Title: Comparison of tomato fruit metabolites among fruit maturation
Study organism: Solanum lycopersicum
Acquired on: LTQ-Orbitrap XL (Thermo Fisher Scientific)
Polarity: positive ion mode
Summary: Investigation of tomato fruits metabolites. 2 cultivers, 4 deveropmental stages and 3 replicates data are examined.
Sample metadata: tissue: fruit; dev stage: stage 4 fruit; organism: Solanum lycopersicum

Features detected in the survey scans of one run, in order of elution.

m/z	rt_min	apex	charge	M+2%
578.318	34.58	3.7e4	-	-
578.185	34.58	3.6e4	-	-
190.059	34.58	3.5e4	-	-
326.996	34.64	4.8e4	-	-
578.084	34.64	3.5e4	-	-
327.002	34.70	4.8e4	-	-
190.052	34.70	3.8e4	-	-
199.128	34.72	7.0e4	-	-
578.165	34.72	3.7e4	-	-
199.126	34.75	5.0e4	-	-
199.130	34.85	6.5e4	-	-
201.008	34.94	4.5e4	-	-
123.080	34.97	1.4e5	-	-
578.010	34.97	4.5e4	-	-
577.868	34.97	3.6e4	-	-
327.016	35.00	5.1e4	-	-
327.023	35.03	5.1e4	-	-
578.019	35.03	4.2e4	-	-
327.028	35.06	6.0e4	-	-
327.032	35.09	4.9e4	-	-
235.177	35.12	7.5e4	-	-
578.250	35.12	3.5e4	-	-
578.144	35.18	4.7e4	-	-
578.005	35.18	3.5e4	-	-
199.127	35.21	6.7e4	-	-
327.010	35.21	6.3e4	-	-
199.130	35.33	6.3e4	-	-
235.186	35.33	6.3e4	-	-
327.023	35.33	6.0e4	-	-
235.177	35.36	5.8e4	-	-
578.504	35.36	3.9e4	-	-
578.394	35.42	4.0e4	-	-
578.268	35.46	3.8e4	-	-
418.222	35.55	5.3e4	-	-
762.211	35.57	1.0e5	1	102
235.174	35.57	5.0e4	-	-
409.162	35.57	4.0e4	-	-
369.170	35.57	3.9e4	-	-
105.070	35.60	8.9e4	-	-
267.123	35.60	4.0e4	-	-
474.249	35.63	7.3e4	-	-
281.102	35.63	4.3e4	-	-
199.131	35.66	6.2e4	-	-
257.138	35.68	3.6e4	-	-
577.915	35.71	4.4e4	-	-
327.014	35.74	6.5e4	-	-
327.008	35.93	5.1e4	-	-
235.185	35.99	7.2e4	-	-
327.022	35.99	5.1e4	-	-
255.195	36.02	3.9e4	-	-
327.017	36.08	5.2e4	-	-
235.175	36.08	4.8e4	-	-
583.255	36.08	4.3e4	-	-
199.129	36.17	6.7e4	-	-
578.351	36.17	3.9e4	-	-
198.344	36.17	3.9e4	-	-
327.028	36.20	5.3e4	-	-
578.159	36.23	3.8e4	-	-
387.180	36.26	4.9e4	-	-
199.123	36.29	6.1e4	-	-
199.125	36.35	6.8e4	-	-
190.061	36.38	3.5e4	-	-
288.253	36.41	4.7e4	-	-
578.172	36.44	4.1e4	-	-
199.128	36.47	7.0e4	-	-
327.004	36.53	5.1e4	-	-
577.884	36.59	4.0e4	-	-
578.084	36.65	3.6e4	-	-
118.086	36.71	4.2e4	-	-
145.050	36.77	2.5e5	1	-
578.022	36.77	4.6e4	-	-
327.014	36.80	5.5e4	-	-
578.064	36.87	3.6e4	-	-
235.187	36.90	3.8e4	-	-
578.183	36.92	4.1e4	-	-
578.145	36.92	3.8e4	-	-
578.118	36.92	3.5e4	-	-
327.009	36.96	6.1e4	-	-
327.022	37.02	5.0e4	-	-
578.225	37.02	3.7e4	-	-
235.184	37.08	1.2e5	-	-
327.002	37.11	4.8e4	-	-
326.998	37.20	5.1e4	-	-
583.255	37.26	3.9e4	1	-
199.127	37.29	6.8e4	-	-
327.018	37.29	5.5e4	-	-
327.009	37.35	5.1e4	-	-
327.014	37.39	5.0e4	-	-
230.248	37.48	4.1e4	-	-
577.937	37.48	3.7e4	3	-
577.923	37.54	3.7e4	-	-
327.009	37.66	5.3e4	-	-
199.129	37.78	6.4e4	-	-
327.038	37.78	5.4e4	-	-
327.027	37.81	3.8e4	-	-
199.130	37.85	6.7e4	-	-
327.033	37.85	5.0e4	-	-
327.046	37.87	5.7e4	-	-
316.285	37.87	3.5e4	-	-
235.184	37.94	6.6e4	-	-
102.093	37.94	3.6e4	-	-
578.249	37.97	3.6e4	-	-
577.954	38.09	3.6e4	-	-
327.002	38.12	4.0e4	-	-
235.185	38.15	6.2e4	-	-
583.255	38.15	3.6e4	-	-
327.007	38.21	5.2e4	-	-
577.927	38.27	3.8e4	-	-
327.015	38.30	5.3e4	-	-
195.138	38.30	3.6e4	-	-
323.306	38.33	1.0e5	1	-
327.020	38.33	4.1e4	-	-
577.967	38.33	3.8e4	-	-
235.185	38.36	1.1e5	-	-
235.176	38.36	5.9e4	-	-
307.990	38.36	3.5e4	-	-
578.043	38.42	3.8e4	-	-
199.132	38.54	7.1e4	-	-
327.029	38.54	5.1e4	-	-
124.039	38.60	4.9e4	-	-
235.189	38.60	4.0e4	-	-
578.210	38.63	3.5e4	-	-
327.008	38.69	5.0e4	-	-
578.258	38.69	3.7e4	-	-
199.133	38.75	6.4e4	-	-
235.176	38.78	6.5e4	-	-
578.156	38.78	3.8e4	-	-
235.185	38.87	9.6e4	-	-
199.128	38.87	5.7e4	-	-
327.014	39.02	6.2e4	-	-
199.134	39.12	5.7e4	-	-
235.187	39.15	4.0e4	-	-
327.034	39.21	6.4e4	-	-
199.131	39.24	7.0e4	-	-
299.306	39.24	6.3e4	-	-
235.185	39.27	1.0e5	-	-
578.177	39.27	4.4e4	-	-
327.019	39.30	5.7e4	-	-
578.083	39.36	4.8e4	-	-
298.274	39.42	1.5e5	1	-
280.263	39.42	7.1e4	-	-
227.201	39.45	6.5e4	-	-
199.128	39.45	6.3e4	-	-
327.027	39.51	4.6e4	-	-
127.039	39.54	1.9e5	-	-
327.022	39.54	5.7e4	-	-
578.129	39.54	3.7e4	-	-
235.177	39.63	4.7e4	-	-
199.132	39.76	7.7e4	-	-
327.029	39.76	5.2e4	-	-
147.031	39.79	7.2e4	-	-
181.122	39.79	5.8e4	-	-
115.075	39.79	5.3e4	-	-
578.259	39.79	4.1e4	-	-
578.015	39.85	4.0e4	-	-
268.227	39.88	3.7e4	-	-
199.130	39.94	6.0e4	-	-
235.176	39.94	5.5e4	-	-
213.149	39.97	4.8e4	-	-
199.127	40.09	7.2e4	-	-
578.121	40.09	3.9e4	-	-
578.134	40.12	4.0e4	-	-
578.014	40.12	3.9e4	3	-
298.274	40.15	5.4e4	1	-
578.173	40.21	4.2e4	-	-
199.133	40.24	6.9e4	-	-
460.269	40.30	2.2e5	-	-
327.038	40.33	5.5e4	-	-
578.285	40.33	4.0e4	-	-
130.526	40.33	3.5e4	-	-
415.211	40.36	2.0e5	1	-
432.238	40.36	1.0e5	1	-
199.130	40.36	4.9e4	-	-
461.273	40.38	5.9e4	-	-
327.028	40.38	4.9e4	-	-
235.176	40.44	8.0e4	-	-
578.054	40.44	4.7e4	-	-
577.882	40.47	3.5e4	-	-
578.023	40.53	4.9e4	-	-
199.132	40.56	6.6e4	-	-
577.870	40.56	3.9e4	-	-
577.854	40.56	3.5e4	-	-
268.227	40.65	5.0e4	-	-
158.003	40.68	2.9e5	-	-
106.086	40.70	4.4e4	-	-
578.034	40.70	4.0e4	-	-
199.135	40.73	5.2e4	-	-
578.162	40.73	3.6e4	-	-
577.924	40.76	3.9e4	-	-
256.227	40.85	5.0e4	-	-
123.080	40.94	1.4e5	-	-
578.392	41.04	4.5e4	-	-
327.056	41.07	4.3e4	-	-
327.041	41.10	5.8e4	-	-
235.184	41.13	7.8e4	-	-
199.130	41.13	6.8e4	-	-
235.177	41.34	5.0e4	-	-
327.050	41.37	4.8e4	-	-
578.119	41.43	3.7e4	-	-
378.212	41.62	4.4e4	-	-
235.189	41.62	3.6e4	-	-
578.260	41.65	3.8e4	-	-
578.355	41.71	3.6e4	-	-
235.175	41.74	6.0e4	-	-
235.177	41.77	6.4e4	-	-
327.029	41.77	4.3e4	-	-
578.046	41.80	3.8e4	-	-
309.989	41.92	3.9e4	-	-
327.034	42.01	5.4e4	-	-
327.023	42.10	5.0e4	-	-
235.184	42.17	7.1e4	-	-
578.328	42.32	4.0e4	-	-
327.029	42.35	5.6e4	-	-
578.126	42.44	3.7e4	-	-
199.132	42.56	7.2e4	-	-
578.298	42.59	3.7e4	-	-
616.177	42.62	5.5e4	1	-
223.064	42.65	1.1e5	-	-
235.176	42.75	5.4e4	-	-
327.048	42.78	5.5e4	-	-
278.248	42.78	3.8e4	-	-
578.241	42.78	3.5e4	-	-
818.413	42.81	3.8e4	1	-
199.134	42.84	6.2e4	-	-
578.088	42.84	3.8e4	-	-
327.019	43.05	4.6e4	-	-
578.107	43.05	3.6e4	-	-
235.176	43.08	7.5e4	-	-
235.186	43.08	7.4e4	-	-
235.176	43.23	5.7e4	-	-
278.248	43.23	3.8e4	-	-
302.305	43.26	5.7e4	-	-
577.936	43.36	3.6e4	-	-
199.134	43.39	6.4e4	-	-
327.038	43.39	5.7e4	-	-
327.043	43.45	5.4e4	-	-
518.324	43.45	4.1e4	-	-
235.185	43.57	6.9e4	-	-
158.003	43.60	2.3e5	-	-
199.138	43.63	6.1e4	-	-
578.201	43.66	4.1e4	-	-
132.004	43.72	8.3e4	-	-
145.050	43.75	2.3e5	-	-
199.135	43.75	6.4e4	-	-
327.019	43.78	3.7e4	-	-
352.321	43.81	3.6e4	-	-
327.027	43.97	5.2e4	-	-
577.909	44.00	3.6e4	-	-
235.176	44.06	3.7e4	-	-
327.015	44.09	5.8e4	-	-
199.138	44.12	6.7e4	-	-
327.009	44.12	5.1e4	-	-
327.337	44.18	4.5e4	-	-
578.109	44.18	3.7e4	-	-
478.293	44.27	8.2e4	1	-
200.201	44.27	6.7e4	-	-
327.030	44.27	4.9e4	-	-
577.940	44.27	3.6e4	-	-
130.008	44.30	5.5e4	-	-
280.263	44.36	9.1e4	1	-
199.136	44.36	6.0e4	-	-
235.175	44.36	5.6e4	-	-
235.170	44.43	3.6e4	-	-
577.974	44.46	4.2e4	-	-
578.081	44.46	3.8e4	-	-
199.137	44.52	5.7e4	-	-
235.175	44.52	5.2e4	-	-
577.952	44.55	3.8e4	-	-
235.184	44.67	9.7e4	-	-
327.023	44.73	6.0e4	-	-
577.993	44.73	4.2e4	-	-
327.013	44.76	4.7e4	-	-
158.003	44.79	2.7e5	-	-
199.137	44.85	6.3e4	-	-
578.003	44.91	3.9e4	-	-
577.925	44.95	4.6e4	-	-
577.893	44.95	3.7e4	-	-
577.945	45.01	3.9e4	-	-
235.177	45.04	6.6e4	-	-
478.293	45.10	9.8e4	1	-
294.243	45.10	3.5e4	-	-
578.252	45.19	3.5e4	-	-
327.027	45.22	4.1e4	-	-
578.211	45.22	3.7e4	-	-
126.055	45.25	1.0e5	-	-
199.135	45.25	7.0e4	-	-
199.133	45.25	4.5e4	-	-
124.039	45.28	3.6e4	-	-
520.340	45.37	1.2e5	1	-
199.138	45.43	6.4e4	-	-
235.175	45.56	5.9e4	-	-
578.087	45.62	3.6e4	-	-
578.288	45.65	3.7e4	-	-
578.018	45.77	3.6e4	-	-
235.184	45.80	9.4e4	-	-
327.011	45.80	5.3e4	-	-
378.044	45.80	3.5e4	-	-
199.140	45.83	6.2e4	-	-
280.263	45.92	2.4e5	1	-
578.454	45.98	4.1e4	-	-
327.025	46.01	4.8e4	-	-
578.168	46.04	3.6e4	-	-
123.080	46.07	1.2e5	-	-
578.038	46.10	3.9e4	-	-
350.305	46.16	6.3e4	1	-
520.340	46.26	1.4e5	1	-
327.038	46.38	4.4e4	-	-
235.185	46.41	6.2e4	-	-
297.242	46.50	3.9e4	-	-
280.263	46.56	5.6e4	1	-
206.081	46.56	5.3e4	-	-
578.047	46.59	3.8e4	-	-
235.175	46.68	4.5e4	-	-
158.003	46.75	2.6e5	-	-
235.177	46.87	1.0e5	-	-
578.160	46.87	3.6e4	-	-
199.142	46.90	6.8e4	-	-
578.223	46.90	3.9e4	-	-
578.117	46.90	3.7e4	-	-
454.293	46.93	1.8e5	1	-
327.040	46.96	3.5e4	-	-
578.362	46.99	3.6e4	-	-
578.412	46.99	3.5e4	-	-
327.019	47.02	5.7e4	-	-
226.217	47.05	1.2e5	1	-
235.175	47.05	4.1e4	-	-
199.139	47.08	5.9e4	-	-
327.013	47.08	4.8e4	-	-
578.115	47.17	3.7e4	-	-
578.272	47.20	3.9e4	-	-
296.258	47.23	3.1e5	-	-
199.141	47.27	6.0e4	-	-
326.993	47.27	5.0e4	-	-
108.044	47.30	4.1e4	-	-
130.526	47.30	3.9e4	-	-
122.096	47.45	1.6e5	-	-
235.184	47.45	9.9e4	-	-
811.418	47.45	8.3e4	-	-
625.276	47.45	7.8e4	-	-
235.176	47.45	6.4e4	-	-
199.140	47.48	6.0e4	-	-
199.142	47.60	6.5e4	-	-
578.358	47.69	3.8e4	-	-
218.081	47.75	5.1e4	-	-
578.307	47.75	3.9e4	-	-
235.176	47.84	5.1e4	-	-
578.057	47.90	4.1e4	-	-
578.001	47.90	3.7e4	-	-
199.145	47.93	6.3e4	-	-
327.066	47.93	4.7e4	-	-
235.176	47.99	8.6e4	-	-
279.232	47.99	3.7e4	-	-
199.146	48.02	5.9e4	-	-
235.184	48.17	1.0e5	-	-
327.032	48.24	5.1e4	-	-
199.147	48.27	5.5e4	-	-
578.160	48.27	4.3e4	-	-
496.340	48.30	3.1e5	1	-
327.046	48.30	6.0e4	-	-
104.107	48.33	4.1e4	-	-
327.037	48.39	4.8e4	-	-
199.143	48.45	5.8e4	-	-
235.176	48.48	8.7e4	-	-
199.147	48.60	6.1e4	-	-
296.258	48.66	1.8e5	1	-
327.032	48.85	5.6e4	-	-
199.148	48.94	6.2e4	-	-
540.947	48.97	3.6e4	-	-
327.041	49.00	4.9e4	-	-
578.171	49.03	4.5e4	-	-
199.150	49.18	6.0e4	-	-
327.020	49.18	4.7e4	-	-
578.113	49.18	3.6e4	-	-
126.055	49.25	9.4e4	-	-
578.201	49.28	4.6e4	-	-
327.027	49.34	4.6e4	-	-
578.134	49.34	3.5e4	-	-
327.049	49.46	5.0e4	-	-
235.184	49.55	1.1e5	-	-
235.176	49.55	5.7e4	-	-
327.038	49.55	4.7e4	-	-
578.094	49.58	3.5e4	-	-
327.033	49.67	4.8e4	-	-
199.150	49.74	6.7e4	-	-
327.015	49.74	5.4e4	-	-
220.060	49.80	4.1e4	-	-
199.145	49.80	3.5e4	-	-
199.148	49.83	6.4e4	-	-
327.029	49.89	6.5e4	-	-
269.247	49.92	5.9e4	-	-
236.178	49.92	4.5e4	-	-
578.074	49.92	3.6e4	-	-
578.053	49.92	3.5e4	-	-
296.258	49.95	3.5e4	-	-
295.227	49.98	5.1e4	-	-
199.153	50.04	6.6e4	-	-
327.021	50.04	5.8e4	-	-
235.187	50.13	4.2e4	-	-
578.117	50.13	3.5e4	-	-
199.154	50.16	6.8e4	-	-
